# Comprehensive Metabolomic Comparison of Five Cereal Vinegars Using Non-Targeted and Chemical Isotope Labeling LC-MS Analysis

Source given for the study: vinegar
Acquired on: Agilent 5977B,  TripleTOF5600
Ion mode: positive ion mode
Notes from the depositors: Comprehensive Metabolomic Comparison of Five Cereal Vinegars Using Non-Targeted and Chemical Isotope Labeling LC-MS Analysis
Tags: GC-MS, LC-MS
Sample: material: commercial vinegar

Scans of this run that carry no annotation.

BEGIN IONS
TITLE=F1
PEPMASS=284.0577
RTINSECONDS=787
225.0189 100
243.0321 36
168.9944 30
126.9837 20
174.9828 19
207.0093 12
72.9386 11
177.0008 11
153.0026 6
187.0054 6
END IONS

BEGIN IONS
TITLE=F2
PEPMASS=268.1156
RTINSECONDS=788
268.1165 100
209.0484 97
224.1488 83
227.0572 75
153.0200 41
181.0906 37
191.0394 36
182.0975 28
180.0856 25
137.0652 24
END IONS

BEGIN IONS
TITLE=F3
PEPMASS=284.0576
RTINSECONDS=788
225.0214 100
243.0309 39
168.9938 29
126.9862 13
174.9842 11
150.9858 10
177.0002 10
72.9386 9
223.0049 7
207.0051 6
END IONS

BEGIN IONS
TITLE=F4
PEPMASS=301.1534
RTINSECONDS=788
176.1067 100
158.0952 29
301.1566 24
119.0726 20
70.0673 10
139.0856 10
143.0735 9
118.0657 9
210.1016 8
131.0488 6
END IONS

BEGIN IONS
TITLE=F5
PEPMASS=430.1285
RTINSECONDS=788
412.1130 100
430.1324 24
243.0323 18
225.0222 18
370.1055 15
196.0197 15
366.1171 11
384.1161 10
158.1186 9
242.0247 9
END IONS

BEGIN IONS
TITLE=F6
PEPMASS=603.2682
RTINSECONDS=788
415.1650 100
227.0584 48
209.0479 14
245.0722 3
END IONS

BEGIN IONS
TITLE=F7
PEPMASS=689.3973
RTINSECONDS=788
689.3999 100
156.0770 13
421.2420 10
169.1325 9
465.2822 9
322.1757 8
393.2511 7
269.1625 7
197.1285 4
506.3313 3
END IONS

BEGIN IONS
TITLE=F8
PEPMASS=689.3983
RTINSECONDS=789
689.3972 100
156.0775 16
465.2805 13
421.2421 13
322.1779 11
169.1334 10
269.1628 10
393.2504 8
197.1282 4
534.3262 4
END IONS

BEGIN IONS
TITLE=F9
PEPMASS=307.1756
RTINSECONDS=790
247.1207 100
219.0907 38
292.1135 32
220.0978 31
232.1011 26
248.1322 19
120.0823 17
206.0862 16
121.0940 15
205.0816 15
END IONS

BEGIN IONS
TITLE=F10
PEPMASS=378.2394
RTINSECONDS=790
185.1632 100
86.0975 63
72.0823 44
213.1565 37
120.0792 19
166.0863 15
265.1500 7
378.2439 6
279.1686 5
55.0571 5
END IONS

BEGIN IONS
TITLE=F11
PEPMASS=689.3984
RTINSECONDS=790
689.3965 100
156.0769 11
421.2433 11
465.2823 10
169.1333 8
269.1593 7
322.1750 7
393.2494 6
197.1258 5
534.3303 3
END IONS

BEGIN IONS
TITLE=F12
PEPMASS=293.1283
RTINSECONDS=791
232.1014 100
231.0987 61
233.1112 58
236.0663 45
91.0535 40
158.1129 37
79.0524 32
86.0963 24
247.1015 23
247.1201 23
END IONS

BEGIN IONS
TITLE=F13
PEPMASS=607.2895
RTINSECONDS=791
247.1142 100
607.2922 86
553.3215 36
262.1169 33
281.1578 20
245.1001 18
309.1515 16
70.0694 14
251.1466 14
251.1278 12
END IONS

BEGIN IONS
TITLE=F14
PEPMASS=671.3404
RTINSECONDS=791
581.2679 100
316.1906 70
226.1203 68
653.3084 58
463.2575 47
373.1877 42
653.3509 29
299.1627 26
425.2302 23
209.0894 20
END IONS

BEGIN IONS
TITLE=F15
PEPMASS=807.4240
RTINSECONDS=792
355.1646 100
470.2210 98
692.3567 54
227.1050 31
244.1279 14
226.1181 14
453.2114 13
579.2919 12
564.2985 11
368.1506 10
END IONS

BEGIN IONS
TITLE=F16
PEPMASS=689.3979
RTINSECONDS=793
689.4008 100
421.2365 11
465.2872 11
156.0756 10
322.1741 7
169.1322 6
197.1288 5
310.2203 3
672.4044 3
244.1227 3
END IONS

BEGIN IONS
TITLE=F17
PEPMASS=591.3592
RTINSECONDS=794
265.1532 100
283.1641 97
537.3126 96
507.3081 90
573.3444 85
311.1524 84
188.0940 64
275.1471 49
263.1423 47
507.3266 46
END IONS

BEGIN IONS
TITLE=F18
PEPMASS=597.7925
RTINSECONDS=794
263.1379 100
578.3114 72
70.0687 34
471.2277 30
240.1073 28
450.2250 22
467.2581 19
209.0909 15
368.1724 13
222.0864 13
END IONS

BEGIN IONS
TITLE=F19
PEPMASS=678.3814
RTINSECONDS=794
563.3184 100
244.1292 88
435.2659 55
407.2590 28
407.2773 26
86.0966 20
226.1161 17
199.1812 16
661.3898 14
294.1825 13
END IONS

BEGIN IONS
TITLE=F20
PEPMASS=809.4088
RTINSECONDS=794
376.1835 100
279.1339 17
809.3969 9
293.1380 4
569.3284 4
321.1407 3
END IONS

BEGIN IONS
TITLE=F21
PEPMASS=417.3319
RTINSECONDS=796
417.3369 100
399.1565 29
381.2992 22
399.3382 17
346.2751 14
291.1208 9
285.0988 9
226.1024 8
399.3096 8
213.0835 8
END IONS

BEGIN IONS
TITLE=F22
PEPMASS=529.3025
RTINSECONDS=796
259.1987 100
160.1332 43
271.1093 23
86.0968 12
185.1618 12
213.1226 10
253.0879 9
72.0834 9
160.0782 9
273.1364 6
END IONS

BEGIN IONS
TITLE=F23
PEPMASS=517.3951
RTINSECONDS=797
259.2005 100
160.1300 83
241.1533 15
86.0971 15
72.0832 11
499.2056 9
213.1567 8
499.3140 7
185.1615 5
352.1041 5
END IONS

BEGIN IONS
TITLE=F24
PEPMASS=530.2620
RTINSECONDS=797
272.1628 100
512.3157 78
70.0672 74
169.1341 72
530.2677 63
356.1674 62
197.1326 57
241.1360 41
427.2355 38
86.0987 35
END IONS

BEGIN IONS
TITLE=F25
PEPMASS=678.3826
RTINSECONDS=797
563.3153 100
407.2659 63
435.2606 58
678.3868 32
244.1306 24
199.1800 21
226.1198 20
294.1819 18
227.1021 17
86.0980 13
END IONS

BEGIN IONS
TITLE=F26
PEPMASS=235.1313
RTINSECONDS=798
206.0848 100
205.0773 54
207.0902 36
178.0649 9
151.0534 8
203.0623 5
152.0592 4
180.0782 4
179.0713 3
115.0550 3
END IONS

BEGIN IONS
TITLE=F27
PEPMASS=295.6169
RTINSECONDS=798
165.0185 100
70.0685 43
84.0458 36
139.9795 34
159.0959 32
116.0661 29
209.0865 26
153.0626 26
65.0407 24
204.0976 22
END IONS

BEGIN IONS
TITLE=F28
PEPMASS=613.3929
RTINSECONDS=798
415.2539 100
155.0810 31
369.1431 24
613.3898 23
268.1671 18
300.1965 12
466.2943 11
70.0678 10
482.2094 8
243.1785 8
END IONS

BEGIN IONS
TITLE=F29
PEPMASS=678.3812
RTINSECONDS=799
563.3183 100
435.2615 79
407.2687 77
199.1796 30
86.0987 24
226.1186 23
244.1288 20
452.2795 19
294.1827 17
678.3735 17
END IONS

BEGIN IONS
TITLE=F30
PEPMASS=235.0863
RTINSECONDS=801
206.0815 100
205.0755 68
235.0841 37
207.0895 28
178.0635 9
151.0525 7
179.0699 6
152.0599 6
180.0788 4
177.0580 3
END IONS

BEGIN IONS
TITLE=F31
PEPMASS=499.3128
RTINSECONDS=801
144.1017 100
255.1349 86
356.2035 71
499.3175 58
199.1790 51
227.1744 39
70.0647 25
86.0949 22
181.0981 21
402.1479 21
END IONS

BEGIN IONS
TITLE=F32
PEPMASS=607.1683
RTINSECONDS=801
589.1537 100
295.0624 97
379.0797 85
523.1136 84
427.0864 80
391.0875 79
409.0844 77
553.1260 76
571.1430 72
553.1467 68
END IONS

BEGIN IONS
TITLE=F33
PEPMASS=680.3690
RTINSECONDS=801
245.1105 100
680.3685 63
246.1155 33
662.3011 20
86.0975 16
436.2657 16
407.2498 14
209.0950 14
408.2759 13
408.2475 12
END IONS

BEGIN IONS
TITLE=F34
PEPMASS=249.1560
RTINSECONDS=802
81.0356 100
176.0704 31
232.1339 30
249.1524 15
164.0685 15
178.0865 14
53.0420 12
164.0787 9
206.0823 7
122.0859 6
END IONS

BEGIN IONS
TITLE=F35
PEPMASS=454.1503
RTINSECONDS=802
274.1108 100
244.1025 97
262.1077 69
174.0922 45
394.1591 38
175.0423 35
274.0942 29
256.0956 28
216.0978 28
70.0681 25
END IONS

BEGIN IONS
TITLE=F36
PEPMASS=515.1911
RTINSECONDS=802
515.1890 100
224.1038 8
469.1829 5
368.1469 4
350.1833 4
337.1629 4
185.0335 3
153.0617 3
70.0646 3
197.1219 2
END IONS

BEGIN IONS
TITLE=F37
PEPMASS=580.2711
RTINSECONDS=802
580.2768 100
560.2685 9
372.1879 9
288.1454 8
562.2135 7
165.0197 7
465.2228 5
508.1884 4
229.1302 4
273.1230 4
END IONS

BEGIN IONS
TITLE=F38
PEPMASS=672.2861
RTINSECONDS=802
317.1332 100
464.2047 75
574.2557 17
70.0674 16
220.0839 15
654.2645 12
245.1290 10
227.0978 10
654.3393 10
582.2544 9
END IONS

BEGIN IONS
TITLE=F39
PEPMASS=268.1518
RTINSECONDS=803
196.0897 100
151.0491 49
144.0834 48
127.0545 35
179.0837 33
233.0877 27
224.1037 27
153.0992 22
244.1742 21
77.0426 16
END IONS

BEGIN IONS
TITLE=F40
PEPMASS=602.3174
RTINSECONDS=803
360.1909 100
217.1322 92
245.1262 89
602.3190 67
487.2483 29
70.0677 23
229.1532 22
215.1411 20
243.1351 19
263.1362 18
END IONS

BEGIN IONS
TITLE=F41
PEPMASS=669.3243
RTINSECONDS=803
554.2566 100
461.2409 59
360.1826 46
346.1739 45
651.3254 44
199.1082 37
328.1683 37
554.2866 36
651.2966 34
171.1119 32
END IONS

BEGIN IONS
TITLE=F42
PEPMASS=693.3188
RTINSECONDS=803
693.3186 100
621.2599 17
576.2609 6
493.2057 6
576.2329 6
396.1454 5
675.2802 4
649.2866 2
604.2183 2
493.1929 2
END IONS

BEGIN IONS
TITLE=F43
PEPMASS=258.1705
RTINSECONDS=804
86.0984 100
258.1717 59
158.1148 56
73.0669 18
55.0569 13
70.0682 8
101.0654 7
81.0702 4
240.1029 4
END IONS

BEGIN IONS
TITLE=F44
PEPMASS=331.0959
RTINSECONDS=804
285.0931 100
150.9792 23
160.0824 17
98.9869 13
142.0630 13
132.0853 9
313.2054 8
242.0289 8
144.0833 7
123.0136 6
END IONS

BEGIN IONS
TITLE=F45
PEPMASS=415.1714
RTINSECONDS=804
207.0648 100
397.3210 46
379.2897 19
302.0966 17
181.0471 15
351.1003 14
195.0534 14
321.1209 13
175.0343 13
158.1198 12
END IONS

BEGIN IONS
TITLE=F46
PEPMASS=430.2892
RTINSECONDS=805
158.1198 100
209.0765 22
271.2073 20
144.0699 16
200.0578 16
112.1137 15
430.2934 15
412.2908 13
253.1274 10
312.1102 10
END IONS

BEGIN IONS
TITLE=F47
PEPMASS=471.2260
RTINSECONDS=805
229.1562 100
247.1156 93
471.2312 49
70.0677 48
263.1309 20
213.1249 18
167.0795 11
435.1093 8
120.0822 7
86.0974 6
END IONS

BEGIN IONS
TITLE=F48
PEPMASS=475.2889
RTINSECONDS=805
229.1534 100
70.0676 39
215.1362 38
120.0791 23
219.1532 14
233.1648 11
264.1515 9
362.2018 8
361.1880 7
263.1409 7
END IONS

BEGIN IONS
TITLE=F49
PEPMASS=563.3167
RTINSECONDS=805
226.1209 100
545.2698 40
335.1641 37
86.0968 27
229.1527 27
545.2294 23
257.1447 18
545.1788 11
439.1456 10
144.0996 10
END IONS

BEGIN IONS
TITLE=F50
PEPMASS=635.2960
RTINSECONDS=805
551.2816 100
203.1008 68
599.3047 47
581.2803 42
309.1755 41
261.1499 31
360.1934 30
617.3196 27
581.3056 26
635.2888 25
END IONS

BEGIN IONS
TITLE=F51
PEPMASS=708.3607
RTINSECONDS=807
690.3453 100
690.2831 73
177.0530 37
407.1783 28
318.1841 19
270.1830 17
212.0888 15
437.1146 14
421.1908 14
389.2460 14
END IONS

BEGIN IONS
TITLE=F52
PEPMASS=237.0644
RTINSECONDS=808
221.0738 100
149.0569 85
222.0817 67
209.1078 65
115.0562 43
219.0844 40
191.0753 37
98.9807 36
93.0688 32
167.0752 29
END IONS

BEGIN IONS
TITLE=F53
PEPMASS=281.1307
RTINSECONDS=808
281.1293 100
266.1014 23
263.1247 19
237.1006 12
209.1110 12
220.0989 11
144.0789 9
206.0893 8
151.0277 8
191.0771 8
END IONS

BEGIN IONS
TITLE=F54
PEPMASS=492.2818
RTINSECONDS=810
379.1635 100
378.1648 89
270.1721 84
86.1013 77
223.1095 64
474.2459 56
72.0838 44
120.0769 41
264.0699 37
456.2364 37
END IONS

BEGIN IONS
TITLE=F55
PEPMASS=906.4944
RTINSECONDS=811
906.4814 100
580.2897 23
801.4434 18
457.2428 7
344.1601 6
783.4208 6
801.4774 6
783.4492 6
475.2600 5
688.3505 5
END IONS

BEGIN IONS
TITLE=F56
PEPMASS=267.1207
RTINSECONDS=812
108.0501 100
193.1269 62
92.0558 57
150.0581 54
137.0596 52
133.0872 51
91.0519 42
136.0413 35
81.0701 27
80.0523 13
END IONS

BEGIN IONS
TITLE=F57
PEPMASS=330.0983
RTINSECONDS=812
165.0176 100
121.0272 20
107.0494 18
79.0562 16
184.0702 14
65.0393 12
201.1044 9
97.0300 9
144.0803 9
70.0695 8
END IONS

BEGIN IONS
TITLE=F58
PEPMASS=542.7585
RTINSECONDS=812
263.1409 100
226.1170 85
70.0678 58
136.0787 38
198.1236 37
486.2424 29
389.1544 27
488.2482 26
278.1509 25
233.1285 18
END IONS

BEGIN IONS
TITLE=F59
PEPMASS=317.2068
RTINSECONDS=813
144.1010 100
55.0561 20
69.0722 20
86.0980 17
213.0849 17
317.2036 15
230.0776 12
146.1140 12
98.0950 11
72.0829 11
END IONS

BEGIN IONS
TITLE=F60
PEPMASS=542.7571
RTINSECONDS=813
263.1431 100
226.1194 72
70.0672 59
451.2362 49
136.0746 47
181.0977 44
373.1884 34
389.1706 28
323.1691 21
488.2388 21
END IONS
